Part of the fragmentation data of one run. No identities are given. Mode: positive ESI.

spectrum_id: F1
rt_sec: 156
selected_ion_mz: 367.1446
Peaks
183.097 (17)
216.235 (15)
277.093 (13)
278.695 (12)
294.244 (7)
302.104 (12)
307.141 (15)
319.019 (16)
319.261 (4)
323.217 (15)
335.144 (8)
341.234 (14)
364.786 (11)
365.136 (100)
365.258 (13)

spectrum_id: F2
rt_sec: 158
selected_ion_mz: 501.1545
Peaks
140.831 (17)
183.097 (22)
197.076 (21)
203.053 (18)
223.091 (31)
237.076 (25)
250.075 (22)
264.947 (27)
274.142 (29)
323.221 (24)
330.055 (17)
335.006 (18)
356.656 (22)
356.956 (22)
358.025 (28)
358.108 (30)
373.182 (22)
405.240 (34)
465.152 (23)
494.229 (36)
499.202 (19)
501.156 (100)

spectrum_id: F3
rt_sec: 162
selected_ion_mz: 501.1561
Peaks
133.000 (33)
213.057 (33)
225.111 (26)
266.115 (32)
268.155 (44)
283.152 (33)
299.140 (21)
336.077 (29)
375.408 (19)
485.204 (34)
499.330 (40)
501.153 (100)

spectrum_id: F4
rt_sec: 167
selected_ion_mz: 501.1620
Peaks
115.053 (47)
151.041 (71)
175.972 (62)
185.090 (85)
198.944 (100)
213.066 (67)
223.088 (45)
307.078 (100)
313.846 (56)
324.958 (71)
343.090 (62)
343.979 (42)
379.065 (64)
387.082 (62)
392.323 (33)
400.128 (65)
464.848 (51)
472.072 (47)
494.393 (25)

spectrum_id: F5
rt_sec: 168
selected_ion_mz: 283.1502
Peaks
91.054 (16)
96.994 (18)
99.045 (17)
105.071 (21)
128.966 (21)
131.111 (20)
149.103 (26)
169.052 (18)
171.098 (19)
197.001 (17)
215.196 (19)
217.129 (25)
221.074 (18)
222.031 (24)
229.127 (22)
243.229 (18)
248.052 (20)
251.099 (18)
265.141 (20)
281.093 (20)
281.138 (49)
283.147 (100)

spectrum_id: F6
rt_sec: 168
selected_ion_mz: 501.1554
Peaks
122.096 (12)
183.062 (24)
241.154 (18)
245.058 (19)
262.884 (11)
283.139 (22)
285.165 (17)
302.976 (14)
317.982 (14)
338.109 (17)
341.095 (15)
352.081 (22)
389.124 (23)
393.195 (18)
436.088 (19)
456.942 (15)
481.122 (12)
498.143 (19)
499.148 (12)
499.441 (22)
499.486 (14)
501.157 (100)

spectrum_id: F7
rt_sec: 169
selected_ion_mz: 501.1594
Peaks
122.039 (9)
127.034 (9)
137.057 (7)
142.998 (9)
155.104 (10)
219.078 (8)
231.096 (9)
245.077 (8)
245.133 (8)
247.801 (7)
261.053 (9)
267.129 (8)
269.231 (7)
289.846 (7)
365.136 (7)
378.104 (10)
382.046 (8)
402.304 (9)
411.199 (11)
473.322 (8)
499.200 (12)
501.157 (100)

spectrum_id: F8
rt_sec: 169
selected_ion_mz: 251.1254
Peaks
112.994 (21)
146.073 (16)
160.903 (17)
161.052 (19)
194.156 (3)
198.120 (14)
227.951 (18)
228.955 (19)
233.115 (26)
234.125 (24)
249.113 (16)
251.128 (100)

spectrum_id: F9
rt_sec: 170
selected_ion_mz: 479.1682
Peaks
105.030 (39)
178.066 (44)
182.065 (38)
183.065 (36)
206.073 (40)
209.093 (51)
225.069 (37)
227.092 (41)
228.059 (27)
251.029 (29)
251.099 (27)
259.090 (46)
267.145 (35)
268.122 (38)
281.102 (100)
293.101 (29)
299.107 (59)
364.137 (38)
375.126 (29)
379.034 (35)
410.094 (32)
412.965 (30)

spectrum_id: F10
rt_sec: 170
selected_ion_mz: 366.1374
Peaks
105.933 (12)
169.107 (57)
189.128 (100)
197.020 (88)
251.143 (78)
322.012 (65)
324.876 (39)
325.066 (57)
327.161 (67)
329.946 (96)

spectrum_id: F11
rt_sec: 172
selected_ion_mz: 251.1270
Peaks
118.079 (17)
156.115 (11)
172.052 (32)
187.002 (20)
198.807 (39)
200.052 (30)
201.228 (25)
207.103 (27)
212.004 (34)
247.012 (5)
249.113 (23)
249.144 (33)
251.126 (100)

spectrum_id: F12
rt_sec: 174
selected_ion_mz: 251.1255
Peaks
105.067 (12)
109.068 (15)
119.078 (16)
133.094 (14)
133.115 (19)
133.970 (14)
138.014 (14)
139.040 (16)
145.060 (10)
147.136 (17)
181.059 (14)
183.235 (9)
193.976 (16)
193.998 (4)
231.068 (10)
231.099 (15)
231.141 (12)
242.197 (7)
249.108 (12)
249.138 (12)
249.160 (13)
251.124 (100)

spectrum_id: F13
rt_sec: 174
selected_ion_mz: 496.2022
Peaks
107.009 (42)
125.057 (33)
127.088 (34)
133.048 (38)
133.087 (35)
138.044 (44)
148.157 (40)
154.035 (43)
167.066 (40)
185.083 (100)
186.085 (34)
222.126 (37)
227.092 (51)
251.130 (46)
281.153 (46)
282.108 (34)
300.153 (38)
317.125 (35)
318.124 (35)
412.052 (35)
425.164 (34)
437.948 (38)

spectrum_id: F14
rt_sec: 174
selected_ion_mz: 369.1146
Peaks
171.098 (20)
185.847 (16)
186.094 (12)
195.125 (19)
210.041 (21)
227.122 (15)
233.070 (19)
269.725 (18)
284.178 (21)
286.090 (23)
293.074 (19)
325.324 (19)
331.246 (14)
341.120 (23)
367.135 (20)
367.181 (20)
367.292 (13)
369.115 (100)

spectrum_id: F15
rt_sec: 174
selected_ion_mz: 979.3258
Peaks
185.084 (68)
201.010 (31)
235.092 (23)
322.977 (37)
388.964 (30)
401.048 (31)
405.092 (24)
485.156 (26)
496.204 (25)
498.135 (35)
500.367 (22)
501.154 (100)
502.166 (95)
504.199 (25)
534.145 (22)
551.067 (28)
559.217 (25)
570.209 (30)
582.590 (27)
654.188 (30)
737.741 (39)
854.029 (28)

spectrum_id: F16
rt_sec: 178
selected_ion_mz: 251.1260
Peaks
100.044 (17)
128.066 (16)
139.148 (10)
146.994 (16)
157.975 (7)
176.035 (15)
211.963 (12)
219.101 (14)
232.022 (13)
249.113 (21)
249.172 (15)
251.124 (100)

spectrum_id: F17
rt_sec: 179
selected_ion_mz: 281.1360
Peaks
97.031 (56)
137.068 (50)
145.919 (59)
149.069 (56)
167.066 (44)
170.045 (44)
176.046 (40)
177.125 (56)
190.123 (71)
199.065 (44)
211.092 (82)
215.058 (49)
216.036 (49)
239.014 (47)
241.244 (59)
243.028 (63)
247.134 (59)
258.085 (67)
259.068 (50)
265.142 (100)
279.131 (50)
281.134 (90)

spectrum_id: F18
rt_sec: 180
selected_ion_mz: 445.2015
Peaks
96.057 (22)
104.098 (29)
115.053 (24)
119.085 (35)
130.071 (22)
135.079 (27)
159.081 (24)
159.121 (23)
161.090 (25)
172.094 (24)
195.111 (23)
211.112 (33)
235.134 (28)
244.093 (28)
246.122 (24)
247.133 (24)
248.132 (23)
265.141 (100)
304.145 (27)
328.185 (30)
370.205 (22)
427.226 (27)

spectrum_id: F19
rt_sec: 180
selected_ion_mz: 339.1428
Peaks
109.062 (18)
128.059 (24)
132.081 (29)
136.077 (32)
175.115 (28)
190.046 (26)
224.124 (32)
242.243 (20)
248.065 (17)
263.249 (23)
265.080 (24)
275.089 (31)
279.124 (18)
281.126 (21)
285.125 (31)
287.226 (26)
297.092 (31)
321.136 (16)
321.166 (23)
321.216 (20)
323.106 (21)
337.109 (100)

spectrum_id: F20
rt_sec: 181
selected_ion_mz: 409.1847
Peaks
124.039 (18)
127.023 (35)
129.075 (38)
133.982 (24)
161.090 (24)
163.143 (31)
164.925 (43)
197.124 (22)
207.160 (33)
234.168 (28)
237.125 (34)
247.056 (19)
265.148 (23)
265.881 (26)
271.089 (32)
295.160 (23)
295.194 (30)
366.297 (21)
406.222 (26)
407.158 (30)
407.199 (30)
409.181 (100)

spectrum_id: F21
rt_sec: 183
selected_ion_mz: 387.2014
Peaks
107.988 (22)
109.064 (25)
113.057 (29)
115.002 (25)
120.086 (19)
123.076 (23)
135.117 (24)
137.089 (23)
154.043 (27)
163.115 (26)
189.120 (25)
189.139 (22)
193.051 (21)
207.137 (100)
208.141 (53)
225.137 (22)
225.154 (20)
226.148 (22)
317.127 (26)
321.109 (21)
371.224 (51)
376.137 (28)

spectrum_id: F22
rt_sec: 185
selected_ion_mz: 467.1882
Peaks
85.973 (14)
163.072 (17)
186.096 (14)
207.109 (28)
213.077 (13)
227.101 (12)
263.017 (14)
281.146 (17)
283.159 (13)
317.134 (16)
318.095 (12)
323.099 (12)
335.651 (13)
362.388 (13)
373.998 (17)
383.051 (15)
401.176 (28)
453.067 (13)
464.123 (13)
464.689 (14)
465.255 (12)
467.189 (100)

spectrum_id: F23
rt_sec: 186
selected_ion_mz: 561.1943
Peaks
150.926 (37)
179.072 (34)
203.024 (38)
225.153 (41)
265.148 (30)
279.035 (36)
279.078 (37)
279.134 (43)
281.140 (33)
283.156 (31)
303.122 (38)
309.101 (47)
323.142 (30)
326.161 (32)
353.284 (31)
395.681 (39)
400.060 (32)
401.148 (31)
449.139 (31)
518.198 (31)
559.660 (30)
561.195 (100)

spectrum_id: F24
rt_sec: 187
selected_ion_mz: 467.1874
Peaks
123.011 (14)
151.039 (11)
191.001 (11)
201.146 (10)
204.138 (13)
204.955 (10)
209.116 (11)
222.921 (11)
235.104 (12)
243.025 (12)
259.062 (13)
282.165 (14)
283.154 (15)
287.142 (10)
291.091 (15)
366.274 (11)
395.060 (10)
429.051 (12)
437.844 (14)
454.461 (15)
465.193 (11)
467.185 (100)

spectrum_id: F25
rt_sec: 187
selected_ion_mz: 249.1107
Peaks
123.079 (59)
128.993 (18)
133.062 (26)
158.111 (26)
163.041 (16)
163.077 (23)
167.110 (24)
171.075 (27)
187.029 (32)
188.100 (23)
188.917 (29)
195.988 (18)
202.996 (19)
203.068 (21)
219.104 (30)
229.215 (27)
233.027 (36)
233.079 (18)
233.149 (18)
247.097 (27)
247.118 (16)
249.111 (100)

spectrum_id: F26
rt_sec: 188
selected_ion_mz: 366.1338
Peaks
159.824 (32)
175.125 (39)
209.110 (33)
224.878 (32)
225.114 (48)
237.107 (40)
246.809 (30)
271.771 (36)
284.084 (41)
292.291 (38)
293.088 (31)
308.199 (30)
311.183 (30)
317.294 (33)
318.369 (30)
329.177 (33)
342.813 (32)
358.108 (30)
364.144 (33)
364.171 (55)
364.201 (31)
366.137 (100)

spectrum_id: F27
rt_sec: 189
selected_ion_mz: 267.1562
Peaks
88.020 (8)
120.081 (8)
121.104 (10)
131.088 (8)
141.091 (10)
167.102 (8)
178.090 (8)
180.069 (9)
181.088 (9)
184.063 (8)
187.099 (9)
191.060 (16)
194.070 (9)
205.090 (12)
208.112 (12)
249.111 (24)
250.111 (18)
253.920 (9)
258.130 (8)
265.009 (10)
265.142 (33)
267.157 (100)

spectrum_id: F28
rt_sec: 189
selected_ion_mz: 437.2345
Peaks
108.021 (13)
187.094 (19)
211.138 (17)
250.116 (12)
251.077 (12)
254.136 (14)
267.156 (14)
267.194 (16)
278.078 (15)
337.666 (14)
338.109 (14)
339.091 (12)
342.173 (14)
371.093 (15)
388.073 (13)
393.207 (15)
401.207 (14)
417.106 (13)
423.155 (17)
434.195 (14)
435.245 (13)
437.235 (100)

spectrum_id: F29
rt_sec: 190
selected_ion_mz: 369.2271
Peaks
141.051 (35)
159.113 (37)
169.050 (42)
207.060 (53)
211.135 (37)
220.879 (41)
231.135 (44)
235.134 (46)
251.077 (45)
259.103 (41)
260.190 (40)
271.184 (40)
290.172 (36)
305.100 (38)
321.934 (38)
338.186 (43)
352.223 (34)
352.922 (55)
366.156 (41)
367.137 (58)
367.173 (74)
369.223 (100)

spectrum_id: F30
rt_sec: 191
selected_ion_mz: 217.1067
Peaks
160.028 (66)
160.046 (68)
160.959 (15)
173.085 (71)
174.089 (100)
186.064 (51)
187.075 (88)
194.073 (69)
201.098 (73)
202.143 (32)
207.072 (32)

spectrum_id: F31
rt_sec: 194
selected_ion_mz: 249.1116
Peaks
95.049 (10)
115.055 (9)
128.055 (11)
141.064 (13)
143.079 (11)
145.073 (14)
155.045 (15)
157.096 (16)
160.049 (12)
161.057 (8)
180.094 (8)
180.955 (11)
200.086 (9)
201.979 (14)
203.061 (8)
207.143 (10)
212.134 (11)
213.115 (8)
221.077 (7)
231.096 (8)
232.105 (13)
249.113 (100)

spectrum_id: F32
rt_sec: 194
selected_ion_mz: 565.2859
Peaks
237.110 (26)
263.098 (24)
265.139 (27)
267.159 (24)
273.740 (30)
279.035 (33)
283.146 (26)
309.181 (28)
321.088 (28)
323.155 (35)
337.104 (24)
343.109 (29)
365.092 (33)
372.114 (33)
385.154 (26)
395.155 (39)
403.247 (31)
415.023 (29)
547.340 (26)
563.142 (42)
563.205 (46)
565.282 (100)

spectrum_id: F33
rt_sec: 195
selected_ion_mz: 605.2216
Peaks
124.836 (10)
189.049 (11)
230.141 (9)
287.142 (11)
297.149 (10)
299.130 (10)
340.122 (8)
349.167 (9)
377.196 (12)
477.528 (8)
484.578 (9)
498.180 (9)
517.139 (10)
522.699 (9)
573.722 (9)
592.829 (11)
602.708 (19)
603.209 (46)
603.318 (9)
603.367 (8)
603.705 (9)
605.224 (100)

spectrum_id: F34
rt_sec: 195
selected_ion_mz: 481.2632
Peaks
95.050 (18)
105.075 (20)
131.047 (19)
142.027 (21)
145.056 (18)
147.071 (19)
185.050 (24)
238.098 (21)
249.151 (18)
257.143 (18)
277.110 (21)
278.091 (21)
285.112 (18)
286.027 (18)
307.152 (18)
313.100 (25)
327.093 (21)
367.090 (20)
445.171 (18)
458.246 (19)
467.251 (28)
481.267 (100)

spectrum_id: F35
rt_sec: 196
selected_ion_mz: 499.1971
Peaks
108.993 (13)
121.098 (12)
121.881 (11)
127.034 (13)
151.045 (15)
159.078 (12)
162.049 (11)
177.051 (11)
177.099 (11)
181.047 (23)
211.089 (15)
234.226 (12)
251.124 (12)
271.106 (14)
275.119 (11)
309.133 (11)
317.074 (11)
317.723 (11)
323.142 (13)
442.307 (13)
496.176 (13)
499.193 (100)

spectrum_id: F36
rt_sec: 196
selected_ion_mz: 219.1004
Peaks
92.058 (23)
115.055 (39)
117.071 (19)
125.061 (19)
128.066 (23)
131.047 (45)
137.171 (28)
141.065 (23)
143.046 (22)
159.086 (23)
160.051 (27)
169.063 (27)
173.080 (27)
173.135 (23)
174.062 (24)
177.096 (22)
183.925 (33)
185.066 (25)
203.098 (25)
217.106 (40)
217.150 (22)
219.102 (100)

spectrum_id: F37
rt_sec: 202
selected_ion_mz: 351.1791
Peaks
108.995 (25)
162.990 (25)
165.099 (26)
174.975 (26)
190.060 (19)
201.081 (24)
213.104 (31)
225.144 (23)
245.230 (23)
259.084 (28)
265.012 (21)
267.061 (22)
273.072 (27)
293.050 (22)
295.170 (22)
307.699 (31)
310.096 (25)
316.663 (24)
319.101 (31)
349.159 (23)
349.179 (33)
351.177 (100)

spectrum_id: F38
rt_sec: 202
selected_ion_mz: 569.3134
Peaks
220.066 (16)
222.981 (13)
236.134 (18)
267.163 (17)
283.151 (26)
287.172 (13)
307.149 (13)
308.147 (14)
311.133 (15)
322.877 (14)
323.149 (15)
325.188 (13)
326.154 (20)
332.105 (14)
387.157 (13)
389.172 (12)
435.079 (16)
448.271 (15)
470.124 (18)
565.917 (21)
567.293 (14)
569.317 (100)

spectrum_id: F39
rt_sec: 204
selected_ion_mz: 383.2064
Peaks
177.107 (18)
211.078 (19)
214.099 (19)
221.050 (29)
239.089 (21)
251.131 (25)
270.058 (20)
288.986 (21)
301.129 (18)
305.174 (16)
325.174 (18)
345.132 (19)
349.174 (21)
357.107 (24)
360.100 (19)
363.090 (26)
364.183 (19)
364.312 (18)
365.193 (19)
381.188 (34)
381.232 (16)
383.202 (100)

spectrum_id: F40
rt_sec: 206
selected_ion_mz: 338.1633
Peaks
105.073 (24)
125.094 (16)
129.847 (16)
133.025 (24)
155.064 (18)
162.069 (22)
179.051 (25)
183.065 (18)
186.893 (23)
201.126 (25)
211.040 (25)
213.260 (20)
231.026 (21)
261.161 (17)
270.006 (17)
277.073 (26)
283.132 (22)
296.056 (27)
304.156 (18)
336.109 (16)
336.238 (20)
338.162 (100)

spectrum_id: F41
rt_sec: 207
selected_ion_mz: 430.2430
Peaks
115.053 (11)
123.116 (12)
167.107 (10)
169.076 (13)
181.054 (10)
201.100 (10)
216.122 (17)
221.162 (16)
251.140 (13)
256.164 (12)
332.112 (10)
347.153 (10)
367.166 (11)
380.244 (11)
383.234 (10)
387.066 (11)
393.206 (10)
403.115 (10)
424.208 (12)
428.169 (11)
428.733 (13)
430.244 (100)

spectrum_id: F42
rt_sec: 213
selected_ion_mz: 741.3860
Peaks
119.047 (20)
150.055 (20)
157.913 (18)
229.055 (18)
256.049 (20)
318.681 (24)
349.163 (20)
365.190 (19)
371.220 (18)
383.207 (20)
404.143 (22)
417.133 (20)
447.184 (23)
480.167 (22)
494.096 (20)
555.125 (19)
577.131 (20)
578.188 (20)
661.175 (20)
701.802 (19)
725.413 (28)
741.391 (100)

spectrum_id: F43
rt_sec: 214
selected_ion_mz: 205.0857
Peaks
102.972 (32)
103.052 (30)
115.056 (40)
131.047 (31)
143.046 (37)
147.083 (33)
148.045 (28)
155.056 (37)
173.062 (65)
187.942 (30)
190.062 (41)
191.063 (34)
205.083 (100)

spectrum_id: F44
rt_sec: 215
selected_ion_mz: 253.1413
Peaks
107.053 (23)
109.068 (21)
109.093 (18)
112.911 (22)
114.086 (28)
121.104 (23)
157.173 (25)
162.062 (25)
163.110 (23)
173.129 (26)
175.104 (22)
175.228 (19)
186.037 (27)
191.101 (22)
195.131 (21)
215.145 (19)
217.123 (24)
233.148 (22)
235.061 (19)
247.022 (21)
251.127 (48)
253.139 (100)

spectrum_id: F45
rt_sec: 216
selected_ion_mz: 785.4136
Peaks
155.119 (18)
261.129 (15)
267.152 (18)
307.148 (15)
309.181 (16)
385.099 (16)
393.155 (19)
409.226 (15)
411.070 (19)
412.225 (15)
427.247 (16)
451.238 (15)
483.290 (17)
510.192 (15)
588.089 (21)
604.276 (16)
621.211 (20)
624.990 (15)
646.655 (23)
777.400 (17)
783.845 (15)
785.411 (100)

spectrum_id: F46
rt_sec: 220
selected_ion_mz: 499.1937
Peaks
99.043 (18)
100.110 (15)
137.066 (16)
145.014 (16)
167.065 (16)
189.037 (15)
232.101 (16)
235.122 (15)
237.110 (16)
280.326 (16)
350.186 (15)
365.121 (16)
404.191 (20)
412.330 (15)
451.995 (15)
460.416 (15)
467.129 (15)
471.125 (16)
472.244 (16)
497.169 (19)
497.240 (25)
499.193 (100)

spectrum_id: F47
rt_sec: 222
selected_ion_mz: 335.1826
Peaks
96.090 (22)
101.058 (33)
145.081 (19)
149.096 (23)
149.127 (22)
151.090 (20)
165.050 (16)
205.054 (23)
208.110 (23)
211.063 (20)
215.069 (29)
223.094 (19)
225.969 (18)
241.108 (28)
258.076 (21)
281.167 (29)
285.189 (19)
301.185 (17)
327.284 (19)
333.129 (23)
333.157 (24)
335.185 (100)

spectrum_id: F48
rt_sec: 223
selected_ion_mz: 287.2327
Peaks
119.154 (11)
127.110 (8)
143.978 (11)
145.878 (8)
153.066 (8)
155.087 (9)
163.033 (10)
170.105 (9)
172.133 (8)
184.169 (100)
185.018 (8)
185.172 (15)
193.201 (9)
202.118 (8)
203.112 (10)
233.118 (9)
234.131 (8)
245.103 (9)
266.112 (11)
267.119 (10)
283.028 (9)
285.273 (12)

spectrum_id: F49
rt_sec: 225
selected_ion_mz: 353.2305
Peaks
111.047 (10)
156.055 (8)
163.112 (10)
197.110 (8)
203.240 (10)
204.086 (9)
209.119 (9)
223.129 (9)
232.068 (9)
237.099 (11)
265.891 (12)
270.896 (10)
271.139 (8)
295.146 (9)
315.205 (9)
318.103 (8)
319.154 (8)
333.158 (10)
345.150 (9)
351.175 (26)
351.217 (16)
353.229 (100)

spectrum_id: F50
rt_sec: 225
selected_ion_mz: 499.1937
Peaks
137.057 (9)
169.084 (12)
181.051 (13)
213.098 (8)
222.081 (9)
275.204 (9)
291.117 (16)
299.140 (9)
317.127 (9)
322.127 (10)
345.124 (10)
346.090 (9)
350.156 (9)
359.099 (9)
367.239 (10)
371.228 (10)
395.186 (11)
412.670 (12)
464.140 (9)
494.605 (9)
497.188 (9)
499.194 (100)

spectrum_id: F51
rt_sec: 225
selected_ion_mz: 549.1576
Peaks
177.125 (21)
178.997 (16)
199.051 (14)
206.053 (19)
224.281 (16)
231.032 (15)
233.081 (15)
233.109 (18)
271.112 (15)
319.923 (19)
336.118 (15)
337.100 (57)
338.087 (15)
338.112 (24)
358.142 (15)
395.669 (19)
479.116 (23)
517.247 (18)
525.208 (21)
527.496 (16)
547.210 (19)
549.158 (100)

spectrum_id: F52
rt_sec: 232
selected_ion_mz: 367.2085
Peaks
147.039 (20)
149.100 (18)
160.987 (20)
169.122 (19)
186.844 (21)
197.096 (18)
236.124 (19)
251.128 (42)
253.115 (17)
254.910 (25)
261.190 (20)
291.118 (19)
291.157 (22)
292.213 (23)
308.153 (17)
315.290 (19)
327.212 (21)
349.199 (35)
364.205 (18)
365.136 (70)
365.195 (67)
367.208 (100)

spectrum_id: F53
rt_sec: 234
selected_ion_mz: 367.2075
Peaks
103.053 (17)
116.929 (16)
148.052 (16)
162.097 (14)
168.076 (15)
209.113 (15)
217.123 (18)
237.871 (19)
251.125 (20)
279.154 (16)
285.048 (14)
296.224 (15)
296.252 (18)
301.098 (15)
303.146 (14)
309.143 (14)
310.169 (14)
349.196 (14)
365.134 (52)
365.196 (70)
365.230 (24)
367.206 (100)

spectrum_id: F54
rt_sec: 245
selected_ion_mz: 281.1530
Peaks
82.114 (36)
109.022 (40)
109.068 (44)
123.112 (29)
127.014 (29)
134.077 (49)
166.082 (38)
168.060 (30)
177.014 (39)
189.127 (33)
191.071 (34)
192.943 (39)
197.054 (57)
211.077 (72)
225.109 (31)
226.092 (36)
239.140 (35)
263.117 (30)
265.126 (50)
265.148 (35)
279.118 (38)
281.150 (100)

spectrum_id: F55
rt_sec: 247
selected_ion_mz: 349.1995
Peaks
107.057 (16)
115.053 (15)
153.093 (17)
162.100 (15)
171.127 (15)
183.103 (27)
185.128 (16)
193.129 (32)
204.053 (16)
205.077 (13)
205.103 (18)
219.102 (17)
251.165 (14)
255.111 (14)
263.024 (14)
294.870 (17)
306.775 (15)
341.073 (18)
347.184 (50)
347.216 (16)
347.250 (17)
349.199 (100)

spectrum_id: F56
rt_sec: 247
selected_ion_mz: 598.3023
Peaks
137.064 (46)
167.068 (37)
184.072 (100)
185.080 (45)
244.084 (39)
247.135 (44)
248.118 (39)
250.157 (39)
263.101 (45)
273.092 (40)
279.151 (39)
289.061 (40)
290.124 (45)
333.140 (38)
376.651 (39)
476.137 (38)
477.163 (47)
479.239 (47)
481.298 (51)
527.940 (39)
596.331 (75)
598.303 (55)

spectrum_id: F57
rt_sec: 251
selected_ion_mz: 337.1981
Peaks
103.125 (20)
153.093 (22)
179.064 (27)
179.109 (21)
180.120 (19)
187.143 (22)
194.114 (25)
198.089 (21)
211.060 (28)
224.758 (27)
237.150 (24)
246.078 (37)
260.213 (29)
265.128 (24)
267.295 (34)
283.165 (21)
296.073 (23)
318.212 (22)
334.921 (26)
335.173 (45)
335.200 (20)
337.196 (100)

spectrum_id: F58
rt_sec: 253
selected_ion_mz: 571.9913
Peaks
146.083 (34)
190.120 (34)
199.124 (42)
210.116 (100)
249.143 (38)
274.106 (35)
276.153 (43)
305.147 (39)
331.184 (48)
355.135 (37)
389.168 (36)
390.909 (39)
474.271 (35)
527.963 (39)
528.272 (41)
532.886 (55)
551.511 (36)
556.326 (34)
570.176 (35)
570.276 (34)
570.352 (49)
571.984 (43)

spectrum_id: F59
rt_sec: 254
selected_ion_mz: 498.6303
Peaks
140.112 (41)
153.078 (41)
185.098 (49)
210.121 (47)
225.114 (37)
226.109 (39)
288.198 (45)
301.841 (51)
310.134 (37)
327.197 (54)
355.082 (37)
378.286 (37)
412.161 (55)
416.240 (37)
428.156 (40)
441.115 (42)
444.151 (40)
461.275 (44)
469.278 (57)
482.310 (38)
487.469 (43)
496.280 (100)

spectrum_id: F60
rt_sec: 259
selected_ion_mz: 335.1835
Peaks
115.079 (13)
121.931 (10)
135.055 (10)
138.060 (11)
141.089 (11)
153.103 (13)
167.071 (12)
181.979 (14)
188.097 (10)
201.129 (14)
223.118 (12)
237.147 (13)
279.923 (10)
298.187 (12)
303.112 (12)
316.128 (15)
319.186 (12)
322.048 (13)
325.131 (13)
333.162 (23)
333.228 (25)
335.181 (100)

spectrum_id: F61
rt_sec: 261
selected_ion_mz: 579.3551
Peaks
102.067 (21)
175.102 (18)
183.078 (18)
199.125 (19)
221.142 (20)
225.117 (18)
243.148 (23)
251.149 (22)
265.144 (21)
265.184 (18)
265.839 (20)
309.191 (19)
325.137 (19)
351.224 (17)
409.409 (21)
416.869 (26)
418.219 (19)
421.200 (17)
570.722 (18)
577.001 (20)
577.321 (49)
579.347 (100)

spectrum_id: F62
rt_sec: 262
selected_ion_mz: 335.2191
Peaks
99.105 (11)
116.063 (12)
137.059 (12)
151.000 (11)
153.067 (12)
156.827 (12)
165.004 (13)
165.040 (12)
167.081 (15)
167.107 (16)
170.092 (13)
176.096 (14)
180.064 (15)
207.097 (14)
215.142 (14)
217.108 (12)
259.308 (13)
278.167 (12)
291.101 (11)
317.233 (13)
333.169 (27)
335.216 (100)

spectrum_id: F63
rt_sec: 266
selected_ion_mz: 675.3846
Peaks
119.065 (36)
123.090 (41)
151.073 (37)
215.183 (45)
225.165 (38)
261.119 (69)
290.192 (50)
337.102 (69)
353.217 (37)
394.261 (41)
397.219 (60)
420.205 (40)
486.486 (51)
497.971 (53)
549.196 (46)
601.941 (39)
645.336 (37)
663.128 (37)
669.035 (41)
673.035 (45)
673.380 (81)
675.376 (100)

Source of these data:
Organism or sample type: Homo sapiens
Acquired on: maXis
This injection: method: electrospray ionization (positive), C18 reverse phase, maXis Impact; clinical group: healthy; material: skin swab; extract: ethanol-water (1:1)
Project: 3D molecular analysis of skin surface -man -Woman. MS/MS Data
Repository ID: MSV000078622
